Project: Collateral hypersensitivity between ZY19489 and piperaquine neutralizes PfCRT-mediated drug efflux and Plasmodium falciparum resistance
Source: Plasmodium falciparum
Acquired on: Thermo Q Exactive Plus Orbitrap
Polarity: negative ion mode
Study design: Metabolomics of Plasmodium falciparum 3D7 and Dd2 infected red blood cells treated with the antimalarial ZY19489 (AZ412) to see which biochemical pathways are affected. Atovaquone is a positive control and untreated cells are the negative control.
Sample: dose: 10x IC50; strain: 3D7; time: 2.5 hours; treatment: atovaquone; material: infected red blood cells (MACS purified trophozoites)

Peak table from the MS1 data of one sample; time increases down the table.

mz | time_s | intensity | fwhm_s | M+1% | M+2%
328.059 | 520 | 1.9e5 | 8 | 11 | -
259.023 | 521 | 6.1e4 | 11 | - | -
143.108 | 527 | 2.9e5 | 101 | - | -
150.056 | 527 | 9.2e4 | 76 | - | -
209.005 | 527 | 8.4e4 | 75 | - | -
155.002 | 528 | 3.7e5 | 97 | - | -
131.035 | 528 | 7.0e4 | 8 | - | -
113.025 | 528 | 6.3e4 | 9 | - | -
194.031 | 528 | 5.7e4 | 66 | - | -
195.027 | 529 | 5.6e4 | 68 | - | -
189.077 | 530 | 2.1e5 | 7 | 8 | -
219.144 | 531 | 8.3e4 | 20 | - | -
142.021 | 532 | 1.5e5 | 94 | - | -
147.047 | 532 | 6.3e4 | 68 | - | -
184.002 | 533 | 1.8e5 | 12 | - | -
177.022 | 534 | 8.0e4 | 73 | - | -
127.002 | 535 | 3.5e5 | 90 | - | -
134.048 | 535 | 2.1e5 | 15 | - | -
100.934 | 535 | 8.2e4 | 83 | - | -
169.049 | 537 | 6.1e4 | 70 | - | -
219.144 | 538 | 8.6e4 | 10 | - | -
161.046 | 540 | 2.2e5 | 8 | 6 | -
219.088 | 541 | 1.8e5 | 96 | - | -
204.125 | 544 | 1.0e5 | 152 | - | -
104.021 | 546 | 1.1e5 | 69 | - | -
219.144 | 548 | 8.9e4 | 6 | - | -
130.051 | 548 | 6.8e4 | 10 | - | -
101.061 | 549 | 6.7e4 | 96 | - | -
105.017 | 549 | 2.1e5 | 69 | - | -
88.049 | 549 | 1.3e5 | 97 | - | -
160.936 | 550 | 1.9e5 | 69 | - | -
140.109 | 550 | 9.2e4 | 201 | - | -
219.144 | 550 | 8.8e4 | 3 | - | -
129.020 | 552 | 1.1e5 | 10 | - | -
130.944 | 552 | 9.7e4 | 83 | - | -
85.030 | 552 | 5.8e4 | 84 | - | -
219.144 | 553 | 7.9e4 | 4 | - | -
322.045 | 556 | 1.6e5 | 11 | 9 | -
243.900 | 560 | 1.7e5 | 9 | - | -
219.978 | 560 | 6.2e4 | 8 | - | -
124.984 | 560 | 3.2e5 | 6 | - | -
161.914 | 560 | 8.1e4 | 8 | - | -
143.992 | 561 | 3.4e5 | 8 | - | -
245.895 | 561 | 6.5e4 | 8 | - | -
155.010 | 561 | 6.3e4 | 6 | - | -
149.047 | 563 | 8.4e4 | 7 | - | -
259.023 | 565 | 1.0e5 | 14 | - | -
145.051 | 566 | 5.6e4 | 44 | - | -
219.144 | 566 | 9.5e4 | 39 | - | -
133.032 | 568 | 6.3e4 | 9 | - | -
175.042 | 569 | 1.1e5 | 23 | - | -
159.067 | 569 | 9.6e4 | 94 | - | -
100.041 | 569 | 8.8e4 | 72 | - | -
239.130 | 569 | 6.1e4 | 4 | - | -
174.114 | 569 | 6.0e4 | 304 | - | -
117.020 | 569 | 5.5e4 | 8 | - | -
134.048 | 569 | 2.3e5 | 38 | - | -
145.015 | 569 | 1.1e5 | 5 | - | -
116.072 | 569 | 1.0e5 | 14 | - | -
158.083 | 569 | 8.5e4 | 116 | - | -
249.056 | 569 | 6.7e4 | 7 | - | -
87.009 | 570 | 9.8e4 | 9 | - | -
217.004 | 571 | 4.9e5 | 115 | - | -
239.130 | 571 | 5.6e4 | 10 | - | -
171.103 | 577 | 4.6e5 | 10 | - | -
326.308 | 577 | 7.0e4 | 33 | - | -
173.046 | 578 | 1.9e5 | 7 | 8 | -
255.234 | 586 | 5.6e5 | 3 | - | -
218.140 | 586 | 5.5e5 | 5 | - | -
993.660 | 587 | 1.6e5 | 7 | 82 | -
662.606 | 588 | 3.3e5 | 7 | 10 | -
540.055 | 588 | 2.9e5 | 9 | 16 | -
694.131 | 588 | 1.3e5 | 9 | 27 | -
744.108 | 589 | 9.1e4 | 11 | 26 | -
157.087 | 592 | 3.7e5 | 10 | - | -
168.991 | 597 | 6.2e4 | 16 | - | -
217.004 | 599 | 4.5e5 | 7 | - | -
214.182 | 601 | 4.0e5 | 29 | - | -
218.140 | 602 | 5.3e5 | 9 | 11 | -
217.004 | 602 | 4.6e5 | 3 | - | -
308.209 | 607 | 9.5e4 | 144 | 17 | -
280.177 | 609 | 1.0e5 | 167 | - | -
171.103 | 609 | 5.5e5 | 47 | - | -
157.088 | 609 | 4.5e5 | 25 | - | -
155.072 | 609 | 3.5e5 | 102 | - | -
156.103 | 610 | 3.1e5 | 46 | - | -
322.188 | 610 | 9.4e4 | 213 | - | -
239.130 | 610 | 5.6e4 | 20 | - | -
177.077 | 611 | 1.4e5 | 8 | 7 | -
306.193 | 614 | 8.0e4 | 307 | - | -
214.182 | 615 | 5.5e5 | 15 | - | -
219.144 | 615 | 6.5e4 | 4 | - | -
161.046 | 618 | 1.5e5 | 7 | 6 | 6
217.004 | 620 | 5.3e5 | 13 | - | -
157.088 | 621 | 4.2e5 | 5 | - | -
157.088 | 630 | 4.2e5 | 6 | - | -
145.051 | 632 | 4.6e5 | 7 | 7 | -
171.103 | 635 | 5.1e5 | 4 | - | -
157.088 | 635 | 4.3e5 | 6 | - | -
156.103 | 637 | 2.9e5 | 57 | - | -
171.103 | 641 | 4.8e5 | 7 | - | -
218.140 | 642 | 5.7e5 | 33 | 12 | -
171.103 | 649 | 5.0e5 | 8 | - | -
157.088 | 649 | 4.4e5 | 13 | - | -
219.144 | 649 | 6.6e4 | 6 | - | -
143.072 | 652 | 4.1e5 | 9 | 8 | -
185.083 | 654 | 9.9e4 | 9 | 10 | -
133.051 | 657 | 1.2e5 | 7 | - | -
323.030 | 658 | 5.4e5 | 7 | 10 | 2
171.103 | 659 | 5.1e5 | 13 | - | -
217.004 | 660 | 5.7e5 | 6 | - | -
219.144 | 660 | 5.7e4 | 5 | - | -
171.103 | 670 | 5.0e5 | 14 | - | -
175.062 | 670 | 6.0e4 | 17 | - | -
161.082 | 672 | 6.5e4 | 7 | - | -
217.004 | 674 | 4.8e5 | 11 | - | -
147.067 | 677 | 6.4e4 | 7 | - | -
219.144 | 678 | 6.2e4 | 10 | - | -
369.023 | 678 | 9.9e4 | 7 | 9 | -
362.052 | 679 | 4.1e5 | 7 | 11 | -
171.103 | 684 | 5.1e5 | 20 | - | -
219.144 | 684 | 6.4e4 | 5 | - | -
219.088 | 684 | 1.7e5 | 6 | - | -
219.144 | 688 | 6.3e4 | 3 | - | -
157.088 | 699 | 4.7e5 | 56 | - | -
219.088 | 699 | 2.1e5 | 18 | - | -
171.067 | 699 | 9.9e4 | 11 | - | -
117.056 | 702 | 1.5e5 | 15 | 6 | -
145.051 | 702 | 5.8e4 | 15 | - | -
195.034 | 702 | 1.5e5 | 7 | 6 | -
234.135 | 702 | 6.1e4 | 48 | - | -
171.103 | 704 | 4.9e5 | 6 | - | -
204.943 | 704 | 6.4e4 | 100 | - | -
160.936 | 705 | 2.3e5 | 130 | - | -
172.901 | 705 | 1.1e5 | 6 | - | -
174.899 | 705 | 1.1e5 | 6 | - | -
339.041 | 706 | 1.3e5 | 7 | 8 | -
130.945 | 706 | 1.1e5 | 89 | - | -
143.035 | 707 | 4.4e5 | 6 | 7 | -
158.026 | 708 | 2.0e5 | 3 | 4 | -
157.088 | 710 | 4.8e5 | 38 | - | -
177.077 | 710 | 1.4e5 | 48 | - | -
116.036 | 710 | 6.8e4 | 90 | - | -
261.039 | 712 | 5.3e5 | 6 | 7 | 2
185.083 | 714 | 1.0e5 | 7 | 10 | -
303.146 | 714 | 7.4e4 | 7 | 14 | -
157.051 | 714 | 1.2e5 | 7 | 9 | -
259.023 | 715 | 6.8e4 | 13 | - | -
113.061 | 715 | 6.8e4 | 8 | - | -
248.034 | 718 | 8.4e4 | 6 | 11 | -
159.067 | 718 | 2.5e5 | 3 | - | -
218.104 | 721 | 9.9e4 | 13 | 10 | -
159.067 | 722 | 4.8e5 | 5 | 8 | -
199.023 | 724 | 9.1e4 | 7 | - | -
171.103 | 725 | 4.4e5 | 3 | - | -
483.186 | 726 | 9.4e4 | 7 | 19 | -
219.088 | 727 | 2.8e5 | 42 | 10 | -
210.151 | 727 | 2.4e5 | 8 | 12 | -
223.021 | 727 | 1.3e5 | 151 | - | -
344.282 | 727 | 5.9e4 | 8 | 22 | -
209.005 | 728 | 5.6e4 | 170 | - | -
299.007 | 731 | 1.8e5 | 21 | 9 | -
284.991 | 731 | 9.4e4 | 21 | 9 | -
188.972 | 731 | 6.3e4 | 28 | - | -
202.988 | 732 | 4.7e5 | 28 | 6 | -
218.007 | 735 | 1.1e5 | 29 | 20 | -
171.067 | 736 | 1.3e5 | 6 | 9 | -
155.036 | 737 | 1.3e5 | 5 | 8 | -
232.120 | 738 | 1.8e5 | 108 | - | -
151.041 | 739 | 1.3e5 | 7 | - | -
245.035 | 742 | 1.8e5 | 47 | 9 | -
117.020 | 742 | 1.5e5 | 7 | - | -
171.103 | 750 | 5.1e5 | 25 | - | -
219.088 | 750 | 1.6e5 | 10 | - | -
141.056 | 751 | 2.4e5 | 46 | 8 | -
171.103 | 753 | 5.4e5 | 9 | - | -
157.088 | 759 | 5.1e5 | 25 | - | -
172.099 | 760 | 3.8e5 | 131 | 9 | -
235.119 | 760 | 1.1e5 | 21 | 11 | -
219.088 | 761 | 1.6e5 | 16 | - | -
115.004 | 761 | 7.1e4 | 11 | - | -
179.015 | 761 | 6.3e4 | 58 | - | -
157.051 | 763 | 6.0e4 | 8 | - | -
247.058 | 764 | 1.4e5 | 7 | 9 | -
155.033 | 765 | 6.1e4 | 40 | - | -
169.049 | 765 | 4.2e5 | 40 | - | -
246.172 | 765 | 1.7e5 | 115 | - | -
171.103 | 766 | 5.2e5 | 4 | - | -
195.027 | 766 | 1.0e5 | 48 | - | -
200.166 | 766 | 9.5e4 | 42 | - | -
183.067 | 766 | 5.8e4 | 7 | - | -
197.023 | 766 | 5.5e4 | 62 | - | -
157.088 | 771 | 5.2e5 | 3 | - | -
275.090 | 771 | 1.9e5 | 7 | 11 | -
173.046 | 771 | 1.5e5 | 2 | - | -
238.038 | 773 | 7.2e4 | 54 | - | -
171.103 | 773 | 5.3e5 | 6 | - | -
261.043 | 773 | 8.2e4 | 34 | - | -
239.035 | 774 | 5.8e4 | 43 | - | -
191.093 | 775 | 4.6e5 | 4 | - | -
175.036 | 775 | 2.3e5 | 3 | - | -
161.082 | 775 | 1.5e5 | 7 | - | -
218.032 | 775 | 1.4e5 | 47 | - | -
262.039 | 775 | 1.4e5 | 35 | - | -
219.028 | 775 | 1.2e5 | 45 | - | -
194.031 | 775 | 1.0e5 | 49 | - | -
261.074 | 775 | 7.7e4 | 21 | - | -
217.035 | 775 | 7.4e4 | 46 | - | -
147.047 | 775 | 6.1e4 | 68 | - | -
138.057 | 776 | 5.0e5 | 5 | 8 | -
219.088 | 776 | 1.6e5 | 3 | - | -
182.047 | 776 | 1.0e5 | 5 | - | -
151.020 | 776 | 1.0e5 | 63 | - | -
263.035 | 776 | 8.7e4 | 32 | - | -
220.028 | 776 | 8.3e4 | 53 | - | -
150.024 | 776 | 7.4e4 | 59 | - | -
165.039 | 776 | 6.9e4 | 38 | - | -
221.024 | 777 | 6.9e4 | 52 | - | -
153.016 | 779 | 1.0e5 | 67 | - | -
152.020 | 779 | 7.7e4 | 67 | - | -
288.051 | 780 | 5.9e4 | 9 | - | -
291.043 | 780 | 2.2e5 | 7 | - | -
157.026 | 780 | 6.3e4 | 7 | - | -
203.057 | 780 | 6.2e4 | 6 | - | -
373.063 | 781 | 5.6e5 | 7 | 11 | 2
274.962 | 781 | 3.3e5 | 7 | 5 | -
247.058 | 781 | 1.8e5 | 7 | 9 | -
290.047 | 781 | 1.7e5 | 7 | - | -
201.033 | 781 | 1.2e5 | 7 | - | -
114.020 | 781 | 8.2e4 | 10 | - | -
289.047 | 781 | 7.6e4 | 9 | - | -
257.040 | 782 | 3.2e5 | 9 | 8 | -
158.010 | 782 | 2.0e5 | 7 | - | -
176.034 | 782 | 1.4e5 | 7 | - | -
549.106 | 782 | 9.4e4 | 6 | 18 | -
273.005 | 782 | 8.5e4 | 9 | - | -
204.943 | 782 | 8.1e4 | 18 | - | -
243.024 | 782 | 7.2e4 | 11 | - | -
175.012 | 782 | 6.4e4 | 4 | - | -
187.042 | 783 | 1.1e5 | 6 | - | -
175.041 | 783 | 1.1e5 | 3 | - | -
143.072 | 785 | 4.4e5 | 11 | 7 | -
539.080 | 785 | 5.6e4 | 4 | - | -
187.062 | 785 | 2.8e5 | 9 | 8 | -
201.078 | 785 | 2.1e5 | 12 | 10 | -
363.036 | 787 | 5.0e5 | 6 | 11 | -
192.096 | 787 | 1.2e5 | 14 | - | -
245.115 | 787 | 6.5e4 | 6 | - | -
245.104 | 788 | 6.6e4 | 6 | - | -
262.039 | 789 | 1.1e5 | 7 | - | -
217.036 | 789 | 5.9e4 | 7 | - | -
263.035 | 789 | 7.5e4 | 6 | - | -
165.039 | 790 | 6.8e4 | 15 | - | -
157.051 | 793 | 1.9e5 | 11 | 9 | -
202.022 | 793 | 9.2e4 | 10 | - | -
159.011 | 794 | 3.5e5 | 6 | 4 | 35
174.957 | 794 | 3.2e5 | 13 | - | -
275.023 | 794 | 3.0e5 | 4 | 8 | -
291.033 | 794 | 1.6e5 | 9 | - | -
248.025 | 794 | 1.1e5 | 6 | 15 | -
215.018 | 794 | 1.0e5 | 7 | - | -
158.015 | 794 | 9.4e4 | 9 | - | -
274.026 | 794 | 7.6e4 | 4 | - | -
203.018 | 795 | 1.8e5 | 10 | - | -
290.036 | 795 | 1.5e5 | 9 | - | -
245.033 | 795 | 1.5e5 | 9 | - | -
223.025 | 795 | 7.5e4 | 7 | - | -
289.040 | 795 | 5.9e4 | 8 | - | -
411.129 | 796 | 7.7e4 | 6 | - | -
173.046 | 798 | 1.2e5 | 7 | - | -
171.103 | 799 | 5.1e5 | 5 | - | -
261.041 | 799 | 1.6e5 | 6 | - | -
260.045 | 799 | 1.2e5 | 6 | - | -
202.109 | 799 | 1.1e5 | 22 | - | -
258.208 | 799 | 9.3e4 | 22 | 17 | -
174.957 | 799 | 3.9e5 | 6 | - | -
262.130 | 799 | 6.2e4 | 24 | - | -
145.051 | 800 | 4.6e5 | 6 | 6 | -
171.103 | 801 | 4.8e5 | 3 | - | -
917.224 | 803 | 8.9e4 | 5 | 64 | -
633.129 | 803 | 4.6e5 | 8 | 20 | -
218.066 | 803 | 9.4e4 | 10 | - | -
112.041 | 803 | 8.8e4 | 10 | - | -
174.957 | 804 | 3.8e5 | 4 | - | -
554.125 | 808 | 1.3e5 | 7 | 21 | -
131.035 | 808 | 1.2e5 | 8 | - | -
201.078 | 808 | 1.0e5 | 7 | 12 | -
168.067 | 808 | 6.7e4 | 86 | - | -
275.089 | 809 | 2.3e5 | 6 | 9 | 14
117.056 | 809 | 2.0e5 | 23 | - | -
338.068 | 810 | 2.6e5 | 7 | 11 | -
171.067 | 810 | 1.3e5 | 8 | - | -
228.198 | 810 | 2.9e5 | 23 | 15 | -
231.063 | 810 | 1.3e5 | 6 | 11 | -
245.079 | 810 | 9.8e4 | 6 | - | -
188.057 | 811 | 9.1e4 | 6 | - | -
244.156 | 812 | 7.4e4 | 62 | 14 | -
154.088 | 812 | 1.9e5 | 25 | 8 | -
354.063 | 812 | 1.0e5 | 6 | - | -
195.027 | 812 | 8.9e4 | 14 | - | -
245.035 | 812 | 8.0e4 | 34 | - | -
179.015 | 812 | 6.0e4 | 14 | - | -
528.269 | 813 | 4.7e5 | 8 | 22 | 4
259.131 | 813 | 1.7e5 | 6 | 10 | -
231.088 | 814 | 7.8e4 | 7 | - | -
202.988 | 814 | 1.8e5 | 34 | - | -
165.039 | 814 | 7.5e4 | 16 | - | -
177.020 | 815 | 2.6e5 | 9 | 10 | -
112.986 | 817 | 1.9e5 | 11 | - | -
161.046 | 818 | 1.7e5 | 12 | - | -
166.997 | 819 | 1.5e5 | 6 | - | -
376.138 | 819 | 8.4e4 | 7 | 17 | -
258.029 | 819 | 5.7e4 | 6 | - | -
313.019 | 819 | 5.5e4 | 5 | - | -
259.025 | 820 | 8.0e4 | 6 | - | -
171.103 | 821 | 5.1e5 | 6 | - | -
242.213 | 821 | 6.7e4 | 19 | 17 | -
299.007 | 823 | 5.8e4 | 31 | - | -
169.051 | 825 | 9.9e4 | 6 | - | -
173.082 | 826 | 4.9e5 | 6 | 10 | -
219.088 | 827 | 1.3e5 | 18 | - | -
151.023 | 827 | 9.4e4 | 163 | - | -
161.082 | 827 | 3.2e5 | 10 | 7 | -
262.039 | 827 | 2.0e5 | 16 | - | -
215.093 | 827 | 1.0e5 | 10 | 11 | -
130.051 | 827 | 8.4e4 | 10 | - | -
165.039 | 827 | 7.8e4 | 15 | - | -
239.035 | 827 | 6.4e4 | 15 | - | -
221.024 | 829 | 8.2e4 | 16 | 21 | -
261.043 | 830 | 1.3e5 | 15 | - | -
175.025 | 830 | 1.2e5 | 5 | - | -
195.027 | 830 | 1.0e5 | 16 | - | -
194.031 | 830 | 1.0e5 | 16 | - | -
220.028 | 830 | 9.7e4 | 16 | - | -
163.025 | 830 | 8.1e4 | 6 | - | -
238.038 | 830 | 7.9e4 | 15 | - | -
150.024 | 830 | 7.2e4 | 17 | - | -
604.072 | 831 | 2.4e5 | 7 | 19 | -
245.104 | 831 | 1.5e5 | 6 | 13 | -
131.014 | 831 | 5.5e4 | 17 | - | -
157.051 | 832 | 3.6e5 | 6 | 8 | -
382.102 | 832 | 2.5e5 | 6 | 15 | -
587.032 | 832 | 1.4e5 | 6 | 17 | -
263.035 | 832 | 1.3e5 | 15 | - | -
402.012 | 832 | 9.7e4 | 6 | - | -
265.084 | 832 | 5.9e4 | 6 | - | -
151.020 | 832 | 1.0e5 | 17 | - | -
171.067 | 833 | 1.3e5 | 9 | 11 | -
139.077 | 833 | 1.0e5 | 7 | - | -
299.235 | 833 | 6.0e4 | 16 | - | -
183.067 | 834 | 1.0e5 | 7 | - | -
155.072 | 834 | 5.1e5 | 150 | - | -
218.032 | 834 | 2.2e5 | 16 | - | -
219.028 | 834 | 1.9e5 | 16 | 15 | -
217.035 | 834 | 1.2e5 | 16 | - | -
203.035 | 834 | 6.2e4 | 15 | - | -
271.120 | 836 | 1.7e5 | 5 | 13 | -
160.936 | 836 | 1.4e5 | 18 | - | -
153.016 | 836 | 7.5e4 | 18 | - | -
152.020 | 836 | 6.1e4 | 17 | - | -
147.030 | 836 | 1.6e5 | 7 | - | -
273.003 | 836 | 6.4e4 | 5 | - | -
214.969 | 837 | 2.9e5 | 2 | - | -
782.041 | 837 | 7.2e4 | 5 | - | -
450.983 | 837 | 6.6e4 | 5 | - | -
297.135 | 837 | 2.1e5 | 6 | - | -
205.072 | 837 | 1.5e5 | 5 | - | -
357.156 | 837 | 1.5e5 | 6 | - | -
189.041 | 837 | 1.3e5 | 10 | - | -
288.968 | 837 | 1.1e5 | 4 | - | -
173.046 | 837 | 1.0e5 | 6 | - | -
287.972 | 837 | 9.2e4 | 4 | - | -
246.956 | 837 | 7.9e4 | 4 | - | -
268.133 | 837 | 7.3e4 | 6 | - | -
273.074 | 837 | 6.5e4 | 3 | - | -
514.954 | 838 | 5.7e5 | 6 | 9 | 5
174.952 | 838 | 4.6e5 | 2 | - | -
138.971 | 838 | 3.4e5 | 3 | - | -
305.070 | 838 | 1.8e5 | 5 | 24 | -
115.004 | 838 | 1.5e5 | 5 | - | -
174.894 | 838 | 1.3e5 | 2 | - | -
290.969 | 838 | 1.1e5 | 5 | - | -
177.041 | 838 | 1.0e5 | 5 | - | -
174.926 | 838 | 8.7e4 | 3 | - | -
548.868 | 838 | 4.4e5 | 20 | - | -
199.957 | 838 | 4.3e5 | 14 | - | -
274.883 | 838 | 3.5e5 | 12 | - | -
191.057 | 838 | 3.4e5 | 6 | - | -
209.986 | 838 | 2.3e5 | 7 | - | -
368.936 | 838 | 1.7e5 | 7 | - | -
213.973 | 838 | 1.3e5 | 13 | - | -
801.825 | 838 | 9.8e4 | 12 | - | -
244.961 | 838 | 7.8e4 | 18 | - | -
333.112 | 838 | 7.1e4 | 5 | - | -
544.965 | 838 | 6.5e4 | 5 | - | -
285.020 | 838 | 6.3e4 | 7 | - | -
174.972 | 839 | 2.5e5 | 3 | - | -
174.940 | 839 | 2.3e5 | 2 | - | -
690.919 | 839 | 1.8e5 | 6 | - | -
212.978 | 839 | 1.4e5 | 8 | - | -
